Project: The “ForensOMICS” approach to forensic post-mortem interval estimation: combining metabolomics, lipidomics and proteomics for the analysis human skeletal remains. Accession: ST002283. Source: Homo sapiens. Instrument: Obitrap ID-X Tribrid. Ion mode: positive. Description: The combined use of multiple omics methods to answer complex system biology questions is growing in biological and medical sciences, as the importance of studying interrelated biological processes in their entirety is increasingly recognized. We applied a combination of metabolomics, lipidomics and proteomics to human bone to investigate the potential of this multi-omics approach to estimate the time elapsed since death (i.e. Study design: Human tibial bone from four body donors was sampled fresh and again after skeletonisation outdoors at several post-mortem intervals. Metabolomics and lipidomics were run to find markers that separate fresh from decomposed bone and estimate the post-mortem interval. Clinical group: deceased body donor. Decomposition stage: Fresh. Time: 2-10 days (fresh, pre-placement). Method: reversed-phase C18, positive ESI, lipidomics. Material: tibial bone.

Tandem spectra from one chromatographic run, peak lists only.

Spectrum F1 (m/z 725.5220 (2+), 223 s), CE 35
strong (>30%): 133.086 173.454 173.464 177.112
medium (5-30%): 130.062 131.070 143.966 155.100 161.117 195.281 199.125 221.138 245.005 281.329 341.343 353.218 371.134 380.211 385.369 490.883 717.013 717.512 725.523 872.541 917.563 960.599 981.888 1005.624 1049.656 1081.802 1092.678 1123.790 1257.908
weak (<5%): 143.107

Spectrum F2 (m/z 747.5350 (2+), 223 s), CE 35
strong (>30%): 133.086 173.463 177.112
medium (5-30%): 131.071 134.090 173.454 197.863 199.126 221.139 229.652 243.152 283.175 309.191 341.342 353.219 385.369 513.994 730.542 739.026 739.523 785.495 829.518 872.543 918.271 960.594 1001.537 1005.632 1036.773 1092.681 1120.397 1128.373 1212.874 1256.892 1300.936 1301.939 1409.187

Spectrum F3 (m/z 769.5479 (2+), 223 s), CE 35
strong (>30%): 133.086 173.455 177.112
medium (5-30%): 131.070 155.100 173.465 178.115 190.873 199.125 207.927 219.123 221.139 265.165 341.343 342.811 353.220 355.793 374.887 383.503 385.370 388.728 397.242 403.229 528.631 761.031 761.536 767.796 769.546 961.595 1048.667 1049.647 1125.828 1168.850 1169.849 1181.720 1300.927

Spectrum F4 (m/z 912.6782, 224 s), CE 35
strong (>30%): 95.085 102.012 112.005 121.101 125.914 133.086 142.936 143.103 143.881 150.035 156.979 225.186 324.292 482.489 581.994

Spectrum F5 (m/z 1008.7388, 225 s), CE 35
strong (>30%): 105.070 107.086 109.101 119.085 121.101 133.086 135.080 151.112 159.080 182.062 187.015 229.144 249.188 268.967 291.195 317.927 358.024 405.206 467.373 494.490 531.404 599.503 613.483 631.495 771.617 811.648 893.727 922.629

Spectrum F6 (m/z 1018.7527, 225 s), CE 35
strong (>30%): 107.086 109.101 119.086 149.975 162.906 222.192 227.002 277.217 293.212 305.177 321.268 561.154 673.498 831.607 930.643 1000.725

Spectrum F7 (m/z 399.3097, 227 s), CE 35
strong (>30%): 399.309
weak (<5%): 93.132 95.978 101.059 121.094 165.070 202.251 273.774 296.296

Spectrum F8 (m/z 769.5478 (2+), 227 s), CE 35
strong (>30%): 133.086 177.112 221.139
medium (5-30%): 147.345 147.354 147.364 147.375 147.383 159.962 173.456 173.465 175.097 199.126 243.152 265.165 327.202 341.342 353.219 371.230 385.368 397.243 586.516 617.368 636.080 685.489 761.035 761.536 769.550 917.884 960.598 1004.620 1125.829 1169.848 1212.879 1256.909 1265.141

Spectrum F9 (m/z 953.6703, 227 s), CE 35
strong (>30%): 953.675
weak (<5%): 95.085 97.101 105.962 105.967 119.085 133.086 133.101 145.078 147.117 152.829 161.132 177.113 184.922 185.832 191.848 277.217 293.212 311.941 341.671 429.219 456.087 561.047 588.470 641.445 683.448 865.582 935.745

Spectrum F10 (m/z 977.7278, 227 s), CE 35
strong (>30%): 977.726
medium (5-30%): 647.487 721.487
weak (<5%): 353.231

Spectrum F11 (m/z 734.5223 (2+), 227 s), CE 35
strong (>30%): 133.086 173.460 177.112
medium (5-30%): 134.089 147.320 147.329 147.339 147.349 147.358 147.369 147.378 178.116 207.994 221.139 221.640 265.165 308.564 313.311 339.290 353.218 452.785 517.264 604.873 666.501 674.460 681.515 697.060 717.524 725.502 782.972 861.886 895.352 1002.414 1141.823 1219.589 1248.042

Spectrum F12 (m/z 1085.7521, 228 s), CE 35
strong (>30%): 1085.755
weak (<5%): 133.086 261.207 1023.917

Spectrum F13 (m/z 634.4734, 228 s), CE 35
strong (>30%): 634.467
medium (5-30%): 170.173 184.074 235.935 343.114 469.943 520.773 616.502

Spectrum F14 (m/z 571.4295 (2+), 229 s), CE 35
strong (>30%): 173.459 573.371 573.416
medium (5-30%): 233.076 289.103
weak (<5%): 133.086 257.212 261.146 317.210 373.236 471.796 538.420 809.183

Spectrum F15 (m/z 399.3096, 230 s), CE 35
strong (>30%): 399.309
weak (<5%): 71.085 82.036 85.964 90.957 111.044 124.959 127.108 207.234 220.106 296.295

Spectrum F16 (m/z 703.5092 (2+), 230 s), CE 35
strong (>30%): 705.524
medium (5-30%): 173.463 395.278 533.382
weak (<5%): 133.086 173.453 177.112 423.274 451.304 687.480

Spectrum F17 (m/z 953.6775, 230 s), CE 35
strong (>30%): 953.675
weak (<5%): 95.086 105.070 105.962 105.966 107.085 109.101 118.003 119.086 121.101 133.086 133.102 135.117 162.196 203.164 220.886 245.258 249.788 276.026 450.071 588.473 612.452

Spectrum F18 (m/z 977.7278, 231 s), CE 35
strong (>30%): 977.726
medium (5-30%): 647.486 721.487
weak (<5%): 109.101 353.231

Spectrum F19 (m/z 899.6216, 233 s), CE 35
strong (>30%): 899.617
medium (5-30%): 93.070 95.085 121.101 575.633 831.582
weak (<5%): 104.853 105.070 106.854 118.978 120.996 125.096 133.864 142.825 143.947 189.982 198.017 212.961 222.852 631.205

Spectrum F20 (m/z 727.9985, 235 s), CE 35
strong (>30%): 85.102 89.060 95.086 101.979 109.102 133.087 177.114 210.920 327.162 398.735 414.967 532.411

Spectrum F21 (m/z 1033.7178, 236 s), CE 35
strong (>30%): 1033.724
medium (5-30%): 119.864 133.086 152.921 183.867 480.818
weak (<5%): 109.101 123.014

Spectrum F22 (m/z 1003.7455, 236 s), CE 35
strong (>30%): 1003.744
medium (5-30%): 673.504 721.489
weak (<5%): 109.101 135.117 193.075 277.216 293.211 353.231 393.260 435.689 458.193 577.435 616.499 994.861

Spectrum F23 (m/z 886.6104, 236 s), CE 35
strong (>30%): 886.617
medium (5-30%): 95.085 107.085 109.101 119.086 121.101 168.088 184.073 227.127 275.201 313.275 509.384 657.059
weak (<5%): 97.101 105.070 109.129 118.871 135.117 149.096

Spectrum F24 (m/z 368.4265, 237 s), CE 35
strong (>30%): 368.426
weak (<5%): 71.085 81.070 95.085 145.101 146.105 164.921 300.836

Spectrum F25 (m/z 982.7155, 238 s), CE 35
strong (>30%): 982.703
medium (5-30%): 119.086 133.086 275.201 277.217 377.069 491.376 500.221 531.407 540.891 589.485 615.496 619.779 872.068 932.038 959.482
weak (<5%): 99.080 108.094 109.101 147.117 182.023 266.894 313.095 405.338

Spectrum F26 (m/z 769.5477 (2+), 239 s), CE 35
strong (>30%): 133.086 173.458
medium (5-30%): 145.937 163.800 164.647 177.112 223.887 225.832 233.700 269.293 298.879 341.342 441.558 798.851

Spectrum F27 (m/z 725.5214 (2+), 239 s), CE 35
strong (>30%): 133.086 173.461 177.112
medium (5-30%): 130.589 170.742 171.427 175.096 192.854 199.126 202.013 221.139 222.977 243.152 265.165 289.603 296.925 341.342 370.193 385.370 397.243 461.980 725.519 746.144 949.371 1093.687

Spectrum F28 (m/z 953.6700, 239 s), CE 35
strong (>30%): 953.672
medium (5-30%): 133.086
weak (<5%): 95.085 96.086 105.966 107.085 109.102 131.070 145.102 162.175 175.119 177.112 198.801 293.209 325.140 439.731 484.835 716.571 889.612

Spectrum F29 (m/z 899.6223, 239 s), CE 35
strong (>30%): 899.620
medium (5-30%): 174.865 234.255 566.016 636.924 640.275 881.606
weak (<5%): 95.085 132.853

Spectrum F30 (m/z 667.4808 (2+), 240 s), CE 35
strong (>30%): 133.086 173.458 177.112 221.139 227.128 615.498
medium (5-30%): 124.081 131.070 155.099 199.125 205.058 207.638 220.765 227.338 239.150 243.151 265.165 277.216 309.191 313.310 319.211 327.202 339.290 341.777 351.254 357.339 363.423 437.360 604.464 633.509 828.518 1053.769 1097.796 1140.828
weak (<5%): 189.827 190.863
